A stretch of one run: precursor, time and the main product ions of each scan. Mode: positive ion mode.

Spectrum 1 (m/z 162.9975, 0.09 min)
    [80.9453,2019]
    [84.9598,10000]
    [98.9555,634]
    [102.9707,1023]
    [116.9664,3545]
    [139.9822,8682]
    [143.9966,553]
    [149.9800,421]

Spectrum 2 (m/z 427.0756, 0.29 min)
    [98.9752,2263]
    [143.0017,1917]
    [158.9967,1687]
    [201.0067,3940]
    [219.0178,3267]
    [243.0176,4551]
    [261.0278,4419]
    [279.0386,10000]
    [307.0338,3442]
    [321.0491,4421]

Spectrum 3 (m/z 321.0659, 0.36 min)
    [72.0810,677]
    [174.9915,3806]
    [178.9845,1295]
    [193.0019,3267]
    [201.0245,9087]
    [202.0263,684]
    [203.0251,1685]
    [219.0353,10000]
    [221.0329,2062]
    [261.0486,887]

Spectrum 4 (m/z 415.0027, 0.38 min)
    [199.0598,365]
    [214.9717,1081]
    [232.9821,2676]
    [286.9928,823]
    [296.9752,1570]
    [314.9870,10000]
    [315.9906,662]
    [332.9975,3425]
    [333.9997,328]
    [415.0034,646]

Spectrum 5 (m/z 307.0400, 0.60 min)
    [169.0650,306]
    [170.0730,466]
    [203.0229,207]
    [204.0578,228]
    [205.0417,1259]
    [206.0542,898]
    [207.0387,10000]
    [208.0423,2421]
    [307.0408,893]

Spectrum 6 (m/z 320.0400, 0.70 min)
    [91.9731,409]
    [116.0704,619]
    [153.0290,431]
    [168.0569,2302]
    [203.0257,10000]
    [221.0371,508]

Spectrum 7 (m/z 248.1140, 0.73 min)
    [84.9597,938]
    [158.8161,167]
    [160.0760,271]
    [174.9002,202]
    [192.9108,1354]
    [201.8997,181]
    [210.9209,210]
    [220.9063,303]
    [230.1038,1714]
    [248.1142,10000]

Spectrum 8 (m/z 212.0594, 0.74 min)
    [56.9653,1017]
    [116.9663,218]
    [153.0227,275]
    [171.0331,3687]
    [189.0435,10000]
    [207.0540,3823]

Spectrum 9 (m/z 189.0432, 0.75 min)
    [56.9653,1620]
    [71.9521,85]
    [153.0226,185]
    [162.0553,209]
    [171.0330,4038]
    [189.0435,10000]

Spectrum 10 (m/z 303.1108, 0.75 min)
    [56.9654,234]
    [123.8501,207]
    [147.1685,232]
    [171.0333,2303]
    [189.0435,10000]
    [204.0580,319]
    [205.0410,2622]
    [207.0541,5400]
    [285.1010,482]
    [303.1113,1506]

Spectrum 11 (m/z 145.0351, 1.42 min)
    [72.0813,1161]
    [84.9598,7163]
    [85.9630,290]
    [97.0076,693]
    [102.9702,1106]
    [112.1122,251]
    [120.9810,287]
    [121.9661,2112]
    [122.0193,10000]
    [126.9552,340]

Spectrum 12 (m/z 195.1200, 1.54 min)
    [58.0657,2637]
    [71.9523,577]
    [72.9373,1398]
    [90.9479,320]
    [105.0698,328]
    [113.9638,10000]
    [131.9745,4843]
    [135.0441,7582]
    [136.0474,1770]
    [195.1209,4102]

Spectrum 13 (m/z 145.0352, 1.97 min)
    [62.9296,581]
    [72.0813,563]
    [84.9598,6650]
    [85.9635,276]
    [97.0079,652]
    [100.1119,279]
    [102.9708,809]
    [120.9811,531]
    [121.9661,2537]
    [122.0192,10000]

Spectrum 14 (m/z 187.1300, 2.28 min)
    [83.0857,1511]
    [88.0217,10000]
    [107.9780,773]
    [108.0946,822]
    [187.1264,3674]

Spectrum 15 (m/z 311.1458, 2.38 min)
    [60.9397,558]
    [84.0812,1307]
    [97.1101,749]
    [103.0388,861]
    [131.0977,701]
    [238.8962,743]
    [265.1583,1217]
    [311.1438,10000]

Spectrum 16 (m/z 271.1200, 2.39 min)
    [50.9786,266]
    [59.9431,270]
    [84.9598,1456]
    [174.9000,591]
    [192.9104,2155]
    [210.9233,406]
    [220.9068,322]
    [248.0245,479]
    [248.9008,1589]
    [271.1166,10000]

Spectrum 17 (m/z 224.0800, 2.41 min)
    [67.0546,843]
    [125.0153,9463]
    [138.9944,412]
    [163.0307,1089]
    [179.0623,6689]
    [189.0465,969]
    [206.0732,1217]
    [207.0573,10000]
    [208.0604,553]
    [224.0839,2054]

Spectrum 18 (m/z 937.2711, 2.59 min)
    [135.0033,1093]
    [224.9439,851]
    [249.0723,627]
    [278.9535,1115]
    [296.9642,3394]
    [300.9352,10000]
    [318.9477,1207]
    [390.9676,8184]
    [393.0234,323]
    [505.0352,331]

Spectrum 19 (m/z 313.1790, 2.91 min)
    [107.0491,1848]
    [120.0809,3149]
    [189.1275,3569]
    [207.1162,1929]
    [248.9009,2036]
    [249.1638,10000]
    [267.1743,4324]
    [277.1580,1572]
    [295.1692,2576]
    [313.1826,6348]

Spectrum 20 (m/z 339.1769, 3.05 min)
    [83.0858,580]
    [97.0651,820]
    [126.0917,919]
    [159.0403,551]
    [196.0970,1231]
    [199.0412,564]
    [266.7499,582]
    [279.1727,594]
    [292.2521,609]
    [339.1783,10000]

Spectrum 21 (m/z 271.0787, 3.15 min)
    [84.9600,1191]
    [119.0854,591]
    [126.0916,766]
    [131.0852,624]
    [185.1329,581]
    [192.9116,759]
    [225.1643,734]
    [248.9011,866]
    [253.1927,730]
    [271.0781,10000]

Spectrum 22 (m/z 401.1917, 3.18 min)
    [272.2899,602]
    [284.0585,512]
    [350.7537,537]
    [382.2794,548]
    [401.1913,10000]

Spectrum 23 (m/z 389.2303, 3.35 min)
    [95.0862,310]
    [110.0802,336]
    [268.8988,371]
    [315.1892,333]
    [353.2492,588]
    [371.1835,392]
    [389.2352,10000]

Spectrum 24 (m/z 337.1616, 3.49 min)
    [61.8936,610]
    [91.0545,818]
    [107.0856,655]
    [121.1014,611]
    [126.0910,662]
    [139.0753,715]
    [169.1017,691]
    [211.1141,643]
    [319.1914,627]
    [337.1630,10000]

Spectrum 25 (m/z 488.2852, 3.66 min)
    [110.0714,795]
    [168.1024,236]
    [178.0977,2751]
    [184.1082,723]
    [196.1082,10000]
    [197.1123,498]
    [447.2711,207]
    [488.2877,1658]

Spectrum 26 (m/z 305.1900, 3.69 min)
    [124.0758,278]
    [126.0917,249]
    [138.0916,811]
    [166.0865,753]
    [180.1021,10000]
    [181.1069,389]
    [245.1646,625]
    [287.0799,224]
    [287.1653,261]
    [287.2007,221]

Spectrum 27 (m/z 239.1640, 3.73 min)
    [95.0857,3181]
    [97.0650,4373]
    [109.1009,2167]
    [113.0597,3838]
    [119.0855,3010]
    [125.0600,2761]
    [127.1119,1187]
    [161.1325,1289]
    [193.1588,10000]
    [221.1538,9717]

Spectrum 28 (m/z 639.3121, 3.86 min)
    [212.0660,5811]
    [224.0662,8296]
    [345.1556,10000]
    [346.1581,483]
    [389.1453,5088]
    [390.1546,224]
    [470.2390,1520]
    [514.2295,4717]
    [515.2337,626]
    [639.3159,932]

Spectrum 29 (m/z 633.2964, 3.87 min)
    [121.0853,673]
    [295.8085,680]
    [313.1884,698]
    [383.1270,10000]
    [401.1384,3455]
    [407.1262,749]
    [454.4588,758]
    [508.2102,3123]
    [591.6872,787]
    [633.2958,1096]

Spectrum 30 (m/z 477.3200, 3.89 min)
    [75.0267,2874]
    [163.1124,1024]
    [254.1585,1338]
    [279.1452,693]
    [473.9740,840]
    [477.3239,10000]

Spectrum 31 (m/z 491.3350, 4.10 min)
    [82.9450,732]
    [120.0657,1285]
    [125.0959,728]
    [269.7657,626]
    [491.3342,10000]

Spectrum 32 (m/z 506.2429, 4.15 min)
    [245.2475,313]
    [348.2185,692]
    [383.1890,435]
    [401.2008,471]
    [419.2098,511]
    [437.2224,1710]
    [447.2051,652]
    [465.2161,4575]
    [483.2276,10000]
    [484.2314,1271]

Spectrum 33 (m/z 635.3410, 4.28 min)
    [140.0685,233]
    [148.0736,2263]
    [202.0840,5210]
    [204.0627,1102]
    [206.0789,2256]
    [327.1668,1593]
    [331.1628,10000]
    [332.1661,350]

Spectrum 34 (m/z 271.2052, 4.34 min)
    [105.0700,974]
    [121.1013,385]
    [131.0860,449]
    [165.0699,380]
    [185.1327,10000]
    [186.1357,833]
    [197.1325,929]
    [225.1639,903]
    [253.1949,1327]
    [271.2082,6064]

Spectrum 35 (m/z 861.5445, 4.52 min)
    [431.2787,1247]
    [453.2589,10000]
    [454.2617,1107]

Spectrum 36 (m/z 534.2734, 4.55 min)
    [408.1582,667]
    [429.2318,3950]
    [447.2413,10000]
    [465.2512,9805]
    [493.2464,1230]
    [511.2594,4421]

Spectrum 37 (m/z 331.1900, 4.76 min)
    [69.0702,4204]
    [85.0649,1591]
    [97.0650,1838]
    [115.0754,1635]
    [147.0806,1426]
    [225.1280,4465]
    [225.1642,1776]
    [267.1739,8726]
    [285.1844,2365]
    [331.1880,10000]

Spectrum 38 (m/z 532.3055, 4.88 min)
    [100.9425,396]
    [161.9372,471]
    [197.8371,408]
    [247.7729,425]
    [259.8898,428]
    [463.2343,3264]
    [481.2484,880]
    [509.2415,732]
    [510.2499,473]
    [532.3026,10000]

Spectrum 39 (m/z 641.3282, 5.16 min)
    [212.0659,3533]
    [224.0661,10000]
    [225.0692,490]
    [315.1676,1816]
    [337.1499,6294]
    [338.1531,488]
    [349.1505,1111]
    [641.3282,221]

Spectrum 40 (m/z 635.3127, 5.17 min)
    [224.0595,1862]
    [242.0707,690]
    [331.1342,1936]
    [343.1413,658]
    [349.1439,10000]
    [350.1461,714]
    [367.1546,2307]
    [385.1437,765]
    [456.2179,848]
    [510.2274,1231]

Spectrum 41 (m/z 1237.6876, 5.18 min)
    [148.0735,1573]
    [202.0840,6465]
    [212.0665,2009]
    [224.0659,9473]
    [315.1677,10000]
    [316.1727,1847]
    [327.1694,1351]
    [337.1503,4849]
    [338.1543,511]
    [619.3478,619]

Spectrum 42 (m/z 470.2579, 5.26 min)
    [81.0702,201]
    [171.1383,1410]
    [180.1017,257]
    [429.2311,3264]
    [430.2373,437]
    [447.2425,10000]
    [448.2448,1300]

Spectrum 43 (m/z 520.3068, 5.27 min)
    [54.8915,124]
    [165.0922,206]
    [304.8068,194]
    [502.3558,235]
    [520.3058,10000]

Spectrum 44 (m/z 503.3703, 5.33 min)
    [109.1015,10000]
    [123.8710,5084]
    [156.2004,5015]
    [435.2495,8611]

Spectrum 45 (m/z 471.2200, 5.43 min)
    [80.9481,6196]
    [413.2683,1006]
    [429.2330,1034]
    [430.2379,679]
    [435.2485,10000]
    [436.2544,1134]
    [447.2409,2051]
    [448.2463,1570]
    [465.2527,1406]
    [466.2579,1140]

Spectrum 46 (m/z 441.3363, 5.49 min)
    [81.0701,1053]
    [95.0857,2753]
    [107.0853,748]
    [109.1014,1261]
    [111.0803,831]
    [121.1015,1275]
    [135.1171,785]
    [145.1010,743]
    [149.0963,10000]
    [165.0916,2825]

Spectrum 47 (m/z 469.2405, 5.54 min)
    [60.9994,365]
    [66.0299,429]
    [80.9480,1676]
    [107.0857,685]
    [276.9560,453]
    [433.2338,652]
    [447.2444,698]
    [469.2413,10000]

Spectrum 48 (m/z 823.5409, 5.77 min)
    [395.2263,426]
    [413.2359,4980]
    [414.2398,868]
    [429.2305,317]
    [431.2477,7656]
    [432.2517,475]
    [448.2471,348]
    [449.2579,10000]
    [450.2616,1013]
    [467.2680,1443]

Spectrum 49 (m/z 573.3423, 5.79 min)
    [146.0578,1699]
    [148.0734,2139]
    [184.0734,283]
    [202.0839,10000]
    [203.0880,505]
    [281.1635,656]
    [315.1676,5815]
    [316.1717,396]
    [327.1679,2712]
    [573.3411,637]

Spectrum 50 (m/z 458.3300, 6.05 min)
    [81.0701,592]
    [93.0699,586]
    [99.0803,489]
    [109.1012,709]
    [147.1176,515]
    [149.0973,662]
    [159.1169,566]
    [392.4377,479]
    [440.3195,876]
    [458.3269,10000]

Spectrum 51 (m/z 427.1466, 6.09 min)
    [119.0851,455]
    [149.0962,2386]
    [296.2948,755]
    [336.8514,389]
    [359.1603,10000]
    [360.1643,597]
    [399.9246,463]

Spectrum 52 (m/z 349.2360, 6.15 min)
    [164.0841,349]
    [165.0912,10000]
    [166.0951,958]
    [295.3413,228]
    [349.2346,5518]

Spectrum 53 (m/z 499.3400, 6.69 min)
    [66.8881,205]
    [90.9770,1026]
    [226.9522,539]
    [499.3348,10000]

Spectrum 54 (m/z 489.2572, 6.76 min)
    [90.9768,3183]
    [141.0743,589]
    [158.9641,767]
    [219.8633,618]
    [249.9946,624]
    [283.9156,651]
    [320.9697,709]
    [421.2706,10000]
    [489.2635,715]

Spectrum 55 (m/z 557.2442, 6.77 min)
    [53.0362,548]
    [80.9487,636]
    [90.9768,5542]
    [264.8776,848]
    [421.2672,10000]
    [426.7681,775]
    [489.2566,1505]

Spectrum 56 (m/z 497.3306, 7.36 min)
    [60.0062,453]
    [70.0655,6562]
    [218.9443,500]
    [225.8212,535]
    [353.6932,574]
    [455.3492,10000]
    [456.3536,5771]
    [493.8764,657]
    [497.3297,4866]

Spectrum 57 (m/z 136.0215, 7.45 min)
    [93.0699,331]
    [106.1285,327]
    [136.0217,10000]

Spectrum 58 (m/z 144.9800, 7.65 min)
    [62.9295,1971]
    [103.9556,1133]
    [121.9662,10000]
    [144.9822,657]

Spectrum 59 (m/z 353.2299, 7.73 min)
    [80.9481,3474]
    [90.9771,3286]
    [91.9149,635]
    [103.0432,484]
    [149.9683,498]
    [158.9648,850]
    [216.0626,497]
    [230.1411,747]
    [353.2308,10000]

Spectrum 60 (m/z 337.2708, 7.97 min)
    [64.9778,1415]
    [77.9518,167]
    [200.9518,189]
    [218.8687,170]
    [298.0545,184]
    [337.2713,10000]

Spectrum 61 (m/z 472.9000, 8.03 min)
    [64.9778,10000]
    [85.8785,565]
    [90.9768,1018]
    [137.0122,649]
    [200.9524,8091]

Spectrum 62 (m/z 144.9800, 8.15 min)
    [62.9295,1707]
    [103.9557,1132]
    [121.9663,10000]
    [144.9822,552]

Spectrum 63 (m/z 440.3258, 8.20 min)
    [69.0954,264]
    [90.9768,1277]
    [155.1353,264]
    [158.0343,1605]
    [205.9826,268]
    [281.2722,273]
    [305.2808,522]
    [350.9728,284]
    [421.9504,291]
    [440.3265,10000]

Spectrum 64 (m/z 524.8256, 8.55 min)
    [59.6667,500]
    [64.4261,538]
    [71.1178,544]
    [80.8586,563]
    [143.7598,619]
    [184.8890,10000]
    [218.6955,662]
    [252.8762,5664]
    [320.8641,3889]

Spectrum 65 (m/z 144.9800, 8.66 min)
    [62.9295,2004]
    [103.9557,1259]
    [121.9662,10000]
    [144.9822,610]

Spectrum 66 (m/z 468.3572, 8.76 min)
    [61.0834,99]
    [90.9766,127]
    [143.0945,119]
    [178.9287,122]
    [184.8893,153]
    [186.0650,1094]
    [198.1443,125]
    [305.2808,1189]
    [468.3577,10000]

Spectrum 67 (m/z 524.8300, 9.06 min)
    [155.8007,629]
    [184.8892,10000]
    [234.8803,514]
    [252.8767,4878]
    [320.8643,3611]

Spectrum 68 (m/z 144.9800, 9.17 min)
    [62.9295,1647]
    [103.9557,1192]
    [121.9663,10000]
    [144.9823,608]

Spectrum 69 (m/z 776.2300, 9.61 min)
    [73.0472,4939]
    [91.0575,10000]
    [167.0557,4055]
    [223.0640,2769]
    [225.0434,3123]
    [285.0098,5371]
    [299.0619,7954]
    [355.0704,8271]
    [359.0282,4858]
    [371.1033,2935]

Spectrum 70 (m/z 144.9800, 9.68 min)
    [62.9295,1901]
    [103.9557,1326]
    [121.9663,10000]
    [144.9824,660]

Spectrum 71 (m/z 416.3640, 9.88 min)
    [134.1504,202]
    [150.0678,1830]
    [151.0756,10000]
    [152.0796,980]
    [177.0914,1382]
    [191.1068,3047]
    [205.1225,273]
    [416.3659,5234]

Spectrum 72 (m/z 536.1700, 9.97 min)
    [73.0472,1537]
    [91.0575,2184]
    [149.0452,1860]
    [167.0557,4165]
    [239.0951,1021]
    [281.0508,1294]
    [299.0616,10000]
    [300.0618,1306]
    [344.9769,1261]
    [415.0380,903]

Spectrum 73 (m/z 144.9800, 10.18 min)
    [62.9295,1685]
    [103.9556,1188]
    [121.9662,10000]
    [144.9822,578]

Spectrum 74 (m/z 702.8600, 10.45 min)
    [59.0496,548]
    [82.9870,435]
    [90.9768,6807]
    [101.0761,535]
    [158.9644,8755]
    [226.9519,10000]
    [295.7184,602]
    [362.9262,1221]
    [391.0815,607]

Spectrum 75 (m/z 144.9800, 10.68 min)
    [62.9295,1897]
    [103.9556,1107]
    [121.9662,10000]
    [144.9823,638]

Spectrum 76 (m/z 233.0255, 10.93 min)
    [74.8850,751]
    [87.9771,6851]
    [104.0083,10000]
    [105.0039,1135]
    [147.0149,3503]

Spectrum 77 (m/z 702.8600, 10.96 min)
    [89.1130,513]
    [90.9766,5503]
    [114.9135,513]
    [158.9643,6963]
    [200.7914,500]
    [226.9514,10000]
    [278.1867,620]
    [347.3033,479]
    [496.0038,592]
    [499.9965,583]

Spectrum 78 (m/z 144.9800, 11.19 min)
    [62.9295,1804]
    [103.9556,1324]
    [121.9662,10000]
    [144.9822,605]

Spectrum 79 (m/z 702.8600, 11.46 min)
    [90.9767,6489]
    [111.9841,512]
    [158.9640,6680]
    [226.9517,10000]
    [299.9579,560]
    [355.2170,692]
    [500.2187,753]
    [506.6922,538]
    [594.2927,690]
    [636.4908,616]

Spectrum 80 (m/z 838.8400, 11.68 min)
    [90.9767,3372]
    [158.9642,5737]
    [226.9518,10000]
    [262.2379,510]
    [299.1711,504]
    [362.9290,1039]
    [430.9163,654]
    [637.5551,547]
    [716.8867,525]
    [739.9584,695]

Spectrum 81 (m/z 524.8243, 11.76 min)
    [64.9778,489]
    [176.1333,324]
    [184.8892,10000]
    [188.9631,355]
    [204.7882,304]
    [252.8765,7695]
    [253.8769,459]
    [320.8631,4099]

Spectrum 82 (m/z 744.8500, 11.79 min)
    [64.9779,5527]
    [90.9766,500]
    [158.9643,417]
    [200.9523,10000]
    [226.9519,406]
    [336.9272,2335]
    [404.9157,411]

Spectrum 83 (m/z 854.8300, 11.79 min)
    [64.9778,3821]
    [90.9769,1394]
    [158.9644,638]
    [174.9533,10000]
    [200.9524,4463]
    [226.9511,630]
    [242.9398,1973]
    [310.9269,4119]
    [378.9167,2500]
    [446.9037,436]

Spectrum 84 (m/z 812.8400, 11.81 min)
    [64.9778,4294]
    [90.9768,1312]
    [158.9647,414]
    [200.9522,10000]
    [226.9516,571]
    [336.9281,2666]
    [404.9124,599]
    [457.9464,366]
    [697.1249,416]
    [742.8973,399]

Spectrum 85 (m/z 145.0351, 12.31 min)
    [62.9295,1065]
    [84.9598,2622]
    [97.0077,687]
    [102.9704,450]
    [103.9556,558]
    [104.0087,265]
    [121.9662,4871]
    [122.0193,10000]
    [126.9553,403]
    [145.0355,229]

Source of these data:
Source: Rattus norvegicus
MS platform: Q Exactive
Preparation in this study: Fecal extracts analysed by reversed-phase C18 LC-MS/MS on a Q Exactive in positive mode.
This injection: material: feces; treatment: control diet; setting: chronic disruption of rhythms
Dataset: ONR Primary - Rat - fecal
